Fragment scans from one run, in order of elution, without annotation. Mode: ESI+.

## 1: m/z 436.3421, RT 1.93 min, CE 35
	395.021 <1>
	390.999 <100>
	390.091 <9>

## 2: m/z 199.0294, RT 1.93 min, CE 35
	181.042 <25>
	175.893 <1>
	171.062 <2>
	163.203 <1>
	157.977 <100>
	153.054 <8>
	137.087 <1>
	126.982 <2>
	123.163 <1>
	117.143 <6>
	111.121 <1>
	100.126 <17>
	74.090 <48>
	72.049 <1>

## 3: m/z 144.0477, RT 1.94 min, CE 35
	134.982 <6>
	126.129 <100>
	124.050 <4>
	123.156 <14>
	116.058 <7>
	114.049 <7>
	113.107 <5>
	103.028 <27>
	102.080 <9>
	100.031 <36>
	99.042 <4>
	98.038 <29>
	84.976 <11>
	84.053 <5>

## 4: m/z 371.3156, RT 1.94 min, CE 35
	355.167 <58>
	354.026 <3>
	353.024 <6>
	339.803 <2>
	335.094 <2>
	330.211 <4>
	325.940 <3>
	258.916 <100>
	256.244 <2>
	241.048 <35>
	240.303 <14>
	147.043 <58>
	129.128 <62>
	110.884 <11>

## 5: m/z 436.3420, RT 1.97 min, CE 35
	390.946 <100>
	149.133 <1>

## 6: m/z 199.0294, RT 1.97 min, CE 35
	181.209 <31>
	175.798 <3>
	171.138 <3>
	163.167 <3>
	158.151 <100>
	155.042 <1>
	153.087 <7>
	139.037 <2>
	137.111 <2>
	126.984 <1>
	117.101 <3>
	100.119 <18>
	74.055 <52>
	72.003 <2>

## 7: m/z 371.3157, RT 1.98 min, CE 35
	355.167 <63>
	354.308 <6>
	353.068 <10>
	350.712 <6>
	329.840 <14>
	324.893 <3>
	272.922 <7>
	259.026 <100>
	258.302 <21>
	241.096 <19>
	222.048 <3>
	147.048 <60>
	129.046 <66>
	111.073 <12>

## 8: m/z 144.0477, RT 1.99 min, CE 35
	131.059 <2>
	126.932 <7>
	126.090 <100>
	123.963 <4>
	123.123 <17>
	121.142 <4>
	116.068 <8>
	114.982 <3>
	114.022 <9>
	103.056 <21>
	102.066 <21>
	99.984 <27>
	97.966 <31>
	84.995 <11>

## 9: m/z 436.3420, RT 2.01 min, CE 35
	418.376 <2>
	397.854 <1>
	395.276 <2>
	394.418 <1>
	391.714 <2>
	390.937 <100>
	260.753 <1>
	148.980 <2>

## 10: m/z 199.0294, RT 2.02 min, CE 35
	184.108 <1>
	181.042 <25>
	178.161 <1>
	170.907 <2>
	163.134 <4>
	157.983 <100>
	155.029 <1>
	153.095 <6>
	143.134 <1>
	139.061 <1>
	126.927 <1>
	117.146 <4>
	100.038 <20>
	74.044 <49>

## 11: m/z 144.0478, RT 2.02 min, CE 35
	140.891 <5>
	126.010 <100>
	122.864 <6>
	120.919 <7>
	115.972 <7>
	114.928 <4>
	114.124 <6>
	113.133 <6>
	102.929 <27>
	102.017 <23>
	99.996 <37>
	98.107 <35>
	86.019 <6>
	85.004 <36>

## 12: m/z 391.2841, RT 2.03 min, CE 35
	383.190 <3>
	374.934 <8>
	364.351 <5>
	356.981 <5>
	355.827 <4>
	346.412 <3>
	332.123 <15>
	280.079 <40>
	279.244 <26>
	258.057 <2>
	168.049 <10>
	167.023 <31>
	150.091 <56>
	149.031 <100>

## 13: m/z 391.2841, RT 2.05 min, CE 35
	373.758 <2>
	372.673 <2>
	353.815 <1>
	349.906 <2>
	299.012 <1>
	280.024 <2>
	278.968 <37>
	278.201 <3>
	259.764 <7>
	167.040 <21>
	150.060 <5>
	149.101 <100>

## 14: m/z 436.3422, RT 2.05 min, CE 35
	417.721 <2>
	399.991 <1>
	394.710 <2>
	392.485 <1>
	391.102 <100>
	149.075 <2>

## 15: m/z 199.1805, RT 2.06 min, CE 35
	183.922 <2>
	182.184 <1>
	181.159 <21>
	175.928 <1>
	163.067 <2>
	158.004 <100>
	155.079 <2>
	153.121 <8>
	141.176 <1>
	126.949 <2>
	100.108 <17>
	74.068 <41>

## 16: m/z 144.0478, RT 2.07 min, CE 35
	132.968 <7>
	132.153 <6>
	127.132 <4>
	126.040 <100>
	116.105 <9>
	114.842 <2>
	114.111 <5>
	108.121 <1>
	102.980 <20>
	102.049 <13>
	101.111 <2>
	100.034 <30>
	98.100 <25>
	85.030 <10>

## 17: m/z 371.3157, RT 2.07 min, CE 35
	355.177 <61>
	353.094 <9>
	343.173 <3>
	334.713 <3>
	329.856 <8>
	325.060 <3>
	312.082 <3>
	302.364 <3>
	273.153 <4>
	259.069 <100>
	205.189 <4>
	147.107 <46>
	129.038 <40>
	111.113 <10>

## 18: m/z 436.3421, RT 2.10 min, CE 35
	394.950 <3>
	391.201 <100>
	362.140 <1>
	339.010 <1>
	279.126 <1>
	149.068 <2>

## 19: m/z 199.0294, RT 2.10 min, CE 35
	182.043 <2>
	181.009 <23>
	178.227 <1>
	175.929 <1>
	171.048 <2>
	163.098 <2>
	157.956 <100>
	153.084 <8>
	100.116 <17>
	74.047 <45>
	72.076 <2>

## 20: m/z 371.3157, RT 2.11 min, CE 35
	355.095 <66>
	353.656 <4>
	352.794 <10>
	335.110 <8>
	329.758 <16>
	326.677 <3>
	325.730 <5>
	311.303 <4>
	259.152 <100>
	240.905 <36>
	240.145 <6>
	147.022 <71>
	129.072 <65>
	111.043 <14>

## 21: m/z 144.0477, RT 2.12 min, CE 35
	135.104 <5>
	126.920 <5>
	126.095 <100>
	124.078 <9>
	120.964 <4>
	116.022 <6>
	115.028 <5>
	114.032 <15>
	113.049 <5>
	103.050 <21>
	102.080 <14>
	100.104 <36>
	97.924 <21>
	85.015 <20>

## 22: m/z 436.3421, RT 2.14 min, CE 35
	395.831 <1>
	394.787 <2>
	390.980 <100>
	278.836 <1>

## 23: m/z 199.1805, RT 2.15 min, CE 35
	184.118 <3>
	182.172 <1>
	181.113 <28>
	178.119 <2>
	176.031 <2>
	171.205 <2>
	163.140 <2>
	158.023 <100>
	157.108 <3>
	153.096 <5>
	143.137 <1>
	117.159 <4>
	100.016 <21>
	72.036 <2>

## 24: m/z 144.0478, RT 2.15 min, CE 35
	126.090 <100>
	124.086 <8>
	119.975 <3>
	115.964 <9>
	114.941 <3>
	114.115 <10>
	103.895 <2>
	103.038 <27>
	102.012 <17>
	100.062 <36>
	97.993 <26>
	88.022 <6>
	86.036 <5>
	85.015 <24>

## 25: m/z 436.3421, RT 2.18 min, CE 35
	427.680 <1>
	412.859 <2>
	394.426 <2>
	390.952 <100>

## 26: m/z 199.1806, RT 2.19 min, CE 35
	183.957 <1>
	182.069 <2>
	181.148 <23>
	175.934 <2>
	171.102 <2>
	163.033 <3>
	158.065 <100>
	155.124 <1>
	153.151 <4>
	127.138 <2>
	123.083 <1>
	117.156 <3>
	100.057 <13>
	74.096 <45>

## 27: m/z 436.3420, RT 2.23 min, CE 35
	412.653 <1>
	395.007 <2>
	390.989 <100>
	279.000 <2>
	260.785 <2>
	149.083 <1>

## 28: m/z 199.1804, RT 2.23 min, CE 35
	189.918 <2>
	183.887 <2>
	181.109 <25>
	171.137 <2>
	163.208 <3>
	157.949 <100>
	155.145 <1>
	153.116 <7>
	139.185 <2>
	121.126 <1>
	117.137 <5>
	111.073 <2>
	100.033 <17>
	74.065 <43>

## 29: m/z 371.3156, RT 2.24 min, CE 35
	355.075 <62>
	353.074 <11>
	350.708 <3>
	335.669 <2>
	330.833 <1>
	329.907 <11>
	325.181 <2>
	312.977 <2>
	311.209 <3>
	258.977 <100>
	240.743 <38>
	147.012 <45>
	129.006 <44>
	110.990 <5>

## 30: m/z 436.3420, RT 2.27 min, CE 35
	418.875 <1>
	395.268 <1>
	391.884 <1>
	391.027 <100>
	390.364 <17>
	278.922 <2>
	149.020 <2>

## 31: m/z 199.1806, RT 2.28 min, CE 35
	183.964 <2>
	181.095 <30>
	175.921 <1>
	171.148 <3>
	163.187 <2>
	157.956 <100>
	155.016 <1>
	139.097 <2>
	137.141 <1>
	127.060 <2>
	117.141 <3>
	111.107 <1>
	100.057 <17>
	74.090 <44>

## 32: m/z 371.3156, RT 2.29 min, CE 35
	355.074 <65>
	353.908 <3>
	352.908 <8>
	334.706 <3>
	330.055 <10>
	328.118 <3>
	327.150 <5>
	283.159 <3>
	273.079 <3>
	259.097 <100>
	240.993 <26>
	147.066 <57>
	129.071 <50>
	111.088 <11>

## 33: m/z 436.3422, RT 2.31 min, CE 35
	419.401 <1>
	418.122 <2>
	394.869 <2>
	391.078 <100>
	390.401 <14>
	149.011 <1>

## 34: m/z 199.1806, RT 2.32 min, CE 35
	184.101 <2>
	181.051 <28>
	171.045 <4>
	163.189 <2>
	158.034 <100>
	155.021 <2>
	153.027 <8>
	137.174 <2>
	126.903 <1>
	123.067 <1>
	121.112 <2>
	117.152 <5>
	100.116 <20>
	72.097 <1>

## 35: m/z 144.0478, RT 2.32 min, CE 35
	141.909 <3>
	131.894 <7>
	127.114 <6>
	126.114 <100>
	124.001 <8>
	116.052 <13>
	115.053 <4>
	108.076 <3>
	103.097 <31>
	101.937 <18>
	101.063 <3>
	99.975 <31>
	98.031 <19>
	85.073 <11>

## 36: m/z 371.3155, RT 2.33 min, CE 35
	365.765 <4>
	355.130 <49>
	353.766 <3>
	352.929 <8>
	334.770 <3>
	329.979 <8>
	311.335 <3>
	259.116 <100>
	258.137 <9>
	240.751 <42>
	159.183 <4>
	147.060 <59>
	128.961 <44>
	110.920 <8>

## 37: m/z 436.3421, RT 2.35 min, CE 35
	418.314 <1>
	391.059 <100>
	390.312 <12>
	372.703 <1>
	278.994 <1>

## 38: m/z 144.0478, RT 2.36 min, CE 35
	132.885 <3>
	132.010 <8>
	129.026 <3>
	127.099 <5>
	126.015 <100>
	113.064 <5>
	102.965 <15>
	102.058 <10>
	99.997 <27>
	98.114 <25>
	88.031 <5>
	85.996 <3>
	84.967 <11>
	83.912 <2>

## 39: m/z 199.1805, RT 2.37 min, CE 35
	187.090 <2>
	184.092 <1>
	181.038 <33>
	171.016 <3>
	169.166 <1>
	163.199 <3>
	157.952 <100>
	154.996 <3>
	153.097 <9>
	139.133 <1>
	123.101 <2>
	111.072 <2>
	100.020 <18>
	74.049 <49>

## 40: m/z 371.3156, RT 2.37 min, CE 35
	355.154 <68>
	352.993 <10>
	334.749 <5>
	331.159 <3>
	329.838 <5>
	326.141 <4>
	325.105 <4>
	311.124 <3>
	259.001 <100>
	240.886 <44>
	240.026 <5>
	146.985 <60>
	128.984 <43>
	111.066 <14>

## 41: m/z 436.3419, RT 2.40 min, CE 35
	419.081 <1>
	418.324 <1>
	391.010 <100>
	390.396 <17>
	367.737 <1>
	279.044 <2>
	260.264 <1>
	149.053 <1>

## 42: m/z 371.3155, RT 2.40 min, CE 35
	355.165 <80>
	352.779 <7>
	334.957 <7>
	330.879 <7>
	329.680 <7>
	297.365 <2>
	290.328 <3>
	259.220 <100>
	241.002 <33>
	240.268 <32>
	191.116 <3>
	146.996 <89>
	128.998 <77>
	111.088 <14>

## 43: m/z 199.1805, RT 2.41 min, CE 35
	184.060 <2>
	181.072 <37>
	171.126 <3>
	163.016 <5>
	158.085 <100>
	155.030 <2>
	153.154 <8>
	139.051 <1>
	127.010 <3>
	123.128 <1>
	117.069 <7>
	100.045 <18>
	74.038 <59>
	71.970 <1>

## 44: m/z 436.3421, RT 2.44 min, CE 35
	418.984 <1>
	400.029 <1>
	390.932 <100>
	149.132 <2>

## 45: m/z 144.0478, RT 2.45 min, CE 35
	132.125 <5>
	129.122 <2>
	127.133 <6>
	126.004 <100>
	124.130 <6>
	116.036 <8>
	114.974 <2>
	114.085 <7>
	113.072 <9>
	103.018 <24>
	101.994 <12>
	100.019 <43>
	98.087 <40>
	84.987 <25>

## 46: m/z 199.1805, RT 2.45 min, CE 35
	182.013 <1>
	181.101 <34>
	171.203 <4>
	163.122 <3>
	157.977 <100>
	155.189 <1>
	153.136 <6>
	143.091 <1>
	139.141 <1>
	127.056 <2>
	117.090 <6>
	101.117 <1>
	100.017 <18>
	74.002 <59>

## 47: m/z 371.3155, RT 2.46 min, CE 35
	355.183 <54>
	354.366 <5>
	352.902 <10>
	330.987 <4>
	329.809 <11>
	325.137 <5>
	310.819 <4>
	266.102 <2>
	258.997 <100>
	242.177 <3>
	240.805 <39>
	146.995 <44>
	129.098 <36>
	111.099 <10>

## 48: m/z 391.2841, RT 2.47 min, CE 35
	371.917 <2>
	349.899 <2>
	348.982 <2>
	345.313 <1>
	298.870 <2>
	297.934 <2>
	280.042 <3>
	278.876 <35>
	258.859 <2>
	166.913 <26>
	150.016 <4>
	149.033 <100>

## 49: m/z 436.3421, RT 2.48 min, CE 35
	417.742 <1>
	390.979 <100>
	390.283 <11>
	325.712 <1>
	278.979 <2>
	148.993 <2>

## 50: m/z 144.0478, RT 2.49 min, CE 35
	135.063 <4>
	131.931 <7>
	129.054 <5>
	126.107 <100>
	120.977 <5>
	115.051 <7>
	114.064 <9>
	102.993 <19>
	101.090 <4>
	99.916 <40>
	99.060 <7>
	98.100 <25>
	84.995 <15>
	60.023 <4>

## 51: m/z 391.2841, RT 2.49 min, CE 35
	383.111 <4>
	374.157 <2>
	350.805 <6>
	348.091 <2>
	347.149 <9>
	333.022 <3>
	294.962 <2>
	279.980 <31>
	278.930 <20>
	229.259 <2>
	167.928 <9>
	167.015 <18>
	150.093 <40>
	149.141 <100>

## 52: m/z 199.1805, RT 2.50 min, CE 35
	183.938 <2>
	181.106 <35>
	171.163 <4>
	163.194 <2>
	157.963 <100>
	155.087 <2>
	153.103 <7>
	139.038 <1>
	126.967 <2>
	117.159 <4>
	100.046 <20>
	74.097 <48>
	72.105 <2>

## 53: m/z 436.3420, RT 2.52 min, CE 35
	418.884 <1>
	417.927 <2>
	394.772 <1>
	391.167 <100>
	344.252 <2>
	278.920 <1>
	260.187 <2>
	149.121 <3>

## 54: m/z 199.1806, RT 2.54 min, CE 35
	183.967 <2>
	181.111 <42>
	171.100 <6>
	163.109 <3>
	158.101 <100>
	155.205 <2>
	153.112 <10>
	139.072 <2>
	137.106 <3>
	127.000 <3>
	121.032 <2>
	111.152 <2>
	100.131 <20>
	72.100 <3>

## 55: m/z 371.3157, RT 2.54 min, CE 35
	355.115 <63>
	354.133 <4>
	353.119 <10>
	341.096 <5>
	335.045 <3>
	329.865 <11>
	326.141 <3>
	324.713 <4>
	310.333 <2>
	258.975 <100>
	241.001 <22>
	146.933 <67>
	129.073 <41>
	111.130 <13>

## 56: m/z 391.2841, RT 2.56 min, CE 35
	372.695 <3>
	350.898 <1>
	349.888 <1>
	348.881 <1>
	297.977 <2>
	297.136 <2>
	279.113 <32>
	167.021 <24>
	150.076 <4>
	149.128 <100>

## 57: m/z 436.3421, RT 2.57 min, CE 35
	427.750 <1>
	394.668 <2>
	391.124 <100>
	390.452 <32>
	387.018 <1>
	372.039 <1>
	299.177 <1>
	148.898 <2>

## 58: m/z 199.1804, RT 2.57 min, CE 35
	181.824 <1>
	181.078 <31>
	176.009 <1>
	171.090 <3>
	163.127 <3>
	157.949 <100>
	153.106 <5>
	127.086 <3>
	123.055 <2>
	117.056 <5>
	111.038 <2>
	100.077 <16>
	74.044 <48>
	72.010 <2>

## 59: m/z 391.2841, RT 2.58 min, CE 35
	373.875 <5>
	363.439 <3>
	353.295 <3>
	350.908 <6>
	347.221 <11>
	280.067 <25>
	279.002 <20>
	262.253 <3>
	261.297 <20>
	260.241 <4>
	168.056 <16>
	167.059 <13>
	150.124 <51>
	149.029 <100>

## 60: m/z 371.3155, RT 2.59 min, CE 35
	362.318 <4>
	355.125 <68>
	352.895 <9>
	334.953 <4>
	329.859 <3>
	324.966 <5>
	298.837 <3>
	285.330 <2>
	258.994 <100>
	240.854 <40>
	240.112 <2>
	146.983 <55>
	129.053 <41>
	111.052 <11>

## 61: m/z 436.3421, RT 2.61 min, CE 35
	418.111 <2>
	390.951 <100>
	376.307 <2>
	355.209 <1>

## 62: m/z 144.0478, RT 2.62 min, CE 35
	131.880 <3>
	127.073 <5>
	125.990 <100>
	120.866 <4>
	116.030 <11>
	114.073 <7>
	113.101 <5>
	102.997 <13>
	101.980 <9>
	99.953 <24>
	98.102 <25>
	97.032 <5>
	85.012 <16>
	84.074 <4>

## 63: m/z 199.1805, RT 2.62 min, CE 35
	184.118 <4>
	181.160 <41>
	178.850 <2>
	175.866 <2>
	171.146 <4>
	163.192 <3>
	158.059 <100>
	157.025 <4>
	153.164 <9>
	143.174 <1>
	141.066 <1>
	101.136 <1>
	100.090 <27>
	74.040 <68>

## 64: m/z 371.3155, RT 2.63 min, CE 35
	355.901 <8>
	355.010 <91>
	353.787 <4>
	353.081 <20>
	334.666 <3>
	329.819 <15>
	325.055 <5>
	311.064 <6>
	259.107 <100>
	240.963 <41>
	240.015 <13>
	146.978 <65>
	129.078 <69>
	110.997 <21>

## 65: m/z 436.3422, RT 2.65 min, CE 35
	417.777 <1>
	399.652 <1>
	390.979 <100>
	390.284 <11>
	278.965 <1>
	149.162 <1>

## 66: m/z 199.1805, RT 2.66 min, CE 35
	189.906 <1>
	186.942 <1>
	183.947 <2>
	181.176 <31>
	171.183 <2>
	163.172 <3>
	158.081 <100>
	157.063 <4>
	155.023 <1>
	153.147 <9>
	143.141 <1>
	139.168 <1>
	117.045 <5>

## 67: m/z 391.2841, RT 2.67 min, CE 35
	375.082 <4>
	374.299 <8>
	370.007 <4>
	350.959 <5>
	346.930 <8>
	331.752 <3>
	330.949 <3>
	307.843 <3>
	279.839 <52>
	278.841 <16>
	168.013 <23>
	166.959 <34>
	150.163 <44>
	149.042 <100>

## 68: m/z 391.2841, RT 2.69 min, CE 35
	373.900 <1>
	372.092 <1>
	349.243 <1>
	346.091 <1>
	345.000 <1>
	299.037 <2>
	298.208 <2>
	280.010 <3>
	278.892 <34>
	259.824 <7>
	166.960 <21>
	150.130 <4>
	149.040 <100>

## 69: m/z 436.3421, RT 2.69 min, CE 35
	417.889 <3>
	400.072 <1>
	391.003 <100>
	390.351 <9>
	278.781 <2>

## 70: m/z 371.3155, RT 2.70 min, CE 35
	357.133 <3>
	355.007 <61>
	353.034 <13>
	329.733 <10>
	326.005 <2>
	325.004 <3>
	312.246 <2>
	259.050 <100>
	253.164 <3>
	240.792 <50>
	239.045 <3>
	147.044 <50>
	129.069 <42>
	111.099 <11>

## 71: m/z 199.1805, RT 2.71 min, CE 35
	181.052 <45>
	178.926 <2>
	178.169 <3>
	171.060 <5>
	163.170 <4>
	158.043 <100>
	155.044 <1>
	153.063 <8>
	139.139 <2>
	137.077 <2>
	117.066 <7>
	111.112 <2>
	100.098 <27>
	72.090 <3>

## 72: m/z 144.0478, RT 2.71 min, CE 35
	132.002 <4>
	127.152 <2>
	126.099 <100>
	123.154 <20>
	116.014 <11>
	115.050 <3>
	114.074 <4>
	113.067 <4>
	103.105 <18>
	102.079 <7>
	100.030 <29>
	98.050 <23>
	87.970 <3>
	84.871 <13>

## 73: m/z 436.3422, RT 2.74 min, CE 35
	391.022 <100>
	390.324 <19>
	278.970 <2>
	149.113 <1>

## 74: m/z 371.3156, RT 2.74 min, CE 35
	355.111 <78>
	353.140 <12>
	342.825 <5>
	334.824 <3>
	325.081 <4>
	312.027 <2>
	311.086 <1>
	272.899 <2>
	258.941 <100>
	241.961 <3>
	240.939 <36>
	240.111 <5>
	146.981 <66>
	129.083 <44>

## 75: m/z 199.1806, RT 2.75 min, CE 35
	183.957 <2>
	181.088 <32>
	171.183 <5>
	163.161 <4>
	157.961 <100>
	153.058 <9>
	143.163 <2>
	139.185 <2>
	137.154 <2>
	127.046 <2>
	121.144 <2>
	111.138 <2>
	100.084 <22>
	74.101 <59>

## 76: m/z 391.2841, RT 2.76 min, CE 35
	385.842 <7>
	373.915 <2>
	371.836 <4>
	350.796 <9>
	347.222 <2>
	316.329 <3>
	298.014 <2>
	279.924 <28>
	278.907 <16>
	264.177 <2>
	167.866 <7>
	166.980 <36>
	150.055 <55>
	149.042 <100>

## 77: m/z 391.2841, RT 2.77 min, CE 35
	373.333 <1>
	372.419 <2>
	349.879 <1>
	298.945 <2>
	297.982 <3>
	297.136 <1>
	279.995 <3>
	278.881 <44>
	260.795 <9>
	260.151 <14>
	168.019 <2>
	166.949 <23>
	150.053 <3>
	149.043 <100>

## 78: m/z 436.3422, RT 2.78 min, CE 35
	418.983 <2>
	417.989 <2>
	394.946 <2>
	390.909 <100>
	372.665 <2>
	149.072 <1>

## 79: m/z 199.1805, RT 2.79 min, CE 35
	183.900 <2>
	181.090 <42>
	179.092 <2>
	169.186 <2>
	163.118 <4>
	157.953 <100>
	154.862 <2>
	153.153 <9>
	143.081 <2>
	137.126 <3>
	121.086 <1>
	111.146 <1>
	100.039 <22>
	71.960 <3>

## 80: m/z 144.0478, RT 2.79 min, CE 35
	126.108 <100>
	124.129 <4>
	121.005 <2>
	116.043 <7>
	114.892 <4>
	114.029 <9>
	112.971 <7>
	103.008 <12>
	102.131 <10>
	99.990 <35>
	99.019 <5>
	98.121 <31>
	84.980 <13>
	74.076 <2>

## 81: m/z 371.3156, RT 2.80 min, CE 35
	356.789 <3>
	355.192 <57>
	353.092 <8>
	335.161 <2>
	330.696 <2>
	329.672 <3>
	311.859 <2>
	273.084 <1>
	267.109 <2>
	259.056 <100>
	241.269 <10>
	147.080 <59>
	129.038 <54>
	111.033 <8>

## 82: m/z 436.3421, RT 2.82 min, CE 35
	418.048 <2>
	391.160 <100>

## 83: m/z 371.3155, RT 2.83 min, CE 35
	355.180 <52>
	353.084 <9>
	351.973 <2>
	334.864 <3>
	330.114 <5>
	279.211 <2>
	264.910 <2>
	259.008 <100>
	240.850 <32>
	223.221 <2>
	146.951 <41>
	128.968 <36>
	112.858 <2>
	111.058 <9>

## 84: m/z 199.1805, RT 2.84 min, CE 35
	182.079 <2>
	181.077 <46>
	171.116 <6>
	163.186 <7>
	157.959 <100>
	155.049 <4>
	153.059 <10>
	143.058 <2>
	141.098 <2>
	137.086 <3>
	121.162 <2>
	117.090 <6>
	100.033 <29>
	74.050 <78>

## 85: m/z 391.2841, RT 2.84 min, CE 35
	375.069 <3>
	374.234 <8>
	351.287 <4>
	347.087 <3>
	338.931 <3>
	332.991 <3>
	280.028 <39>
	278.968 <18>
	260.824 <14>
	260.010 <7>
	168.118 <3>
	167.055 <22>
	150.084 <33>
	149.073 <100>

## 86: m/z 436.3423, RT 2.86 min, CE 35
	419.433 <2>
	415.925 <1>
	400.711 <1>
	391.072 <100>
	390.387 <6>
	265.318 <1>
	260.044 <2>

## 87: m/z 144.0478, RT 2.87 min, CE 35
	127.068 <9>
	125.987 <100>
	124.064 <9>
	115.995 <19>
	115.092 <6>
	113.986 <18>
	112.968 <4>
	102.996 <13>
	102.067 <12>
	100.003 <40>
	98.950 <4>
	98.069 <24>
	88.108 <8>
	85.044 <31>

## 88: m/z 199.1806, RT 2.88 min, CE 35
	183.973 <2>
	182.006 <2>
	181.119 <44>
	171.102 <6>
	158.078 <100>
	154.892 <2>
	153.111 <15>
	143.123 <1>
	126.986 <2>
	121.150 <1>
	117.149 <5>
	111.143 <4>
	100.088 <17>
	74.058 <67>

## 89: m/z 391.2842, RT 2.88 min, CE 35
	382.743 <4>
	374.844 <10>
	374.043 <8>
	371.661 <4>
	356.892 <4>
	350.860 <6>
	331.879 <6>
	280.024 <28>
	278.831 <19>
	262.151 <4>
	168.023 <11>
	167.093 <19>
	150.084 <38>
	149.036 <100>

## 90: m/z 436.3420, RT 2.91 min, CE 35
	417.948 <3>
	398.016 <1>
	395.756 <1>
	391.029 <100>
	390.210 <4>
	348.133 <1>

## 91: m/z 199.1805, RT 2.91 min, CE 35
	184.206 <3>
	181.173 <50>
	171.133 <5>
	163.154 <5>
	159.202 <2>
	157.974 <100>
	153.050 <12>
	139.128 <2>
	137.142 <3>
	121.134 <2>
	117.141 <5>
	100.104 <27>
	85.028 <2>
	74.064 <59>

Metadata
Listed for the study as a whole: Physcomitrium patens, blank sample
Acquired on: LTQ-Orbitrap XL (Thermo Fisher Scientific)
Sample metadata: treatment: 18O treatment; strain: Gransden; organism: Physcomitrium patens; tissue: gametophore
Study: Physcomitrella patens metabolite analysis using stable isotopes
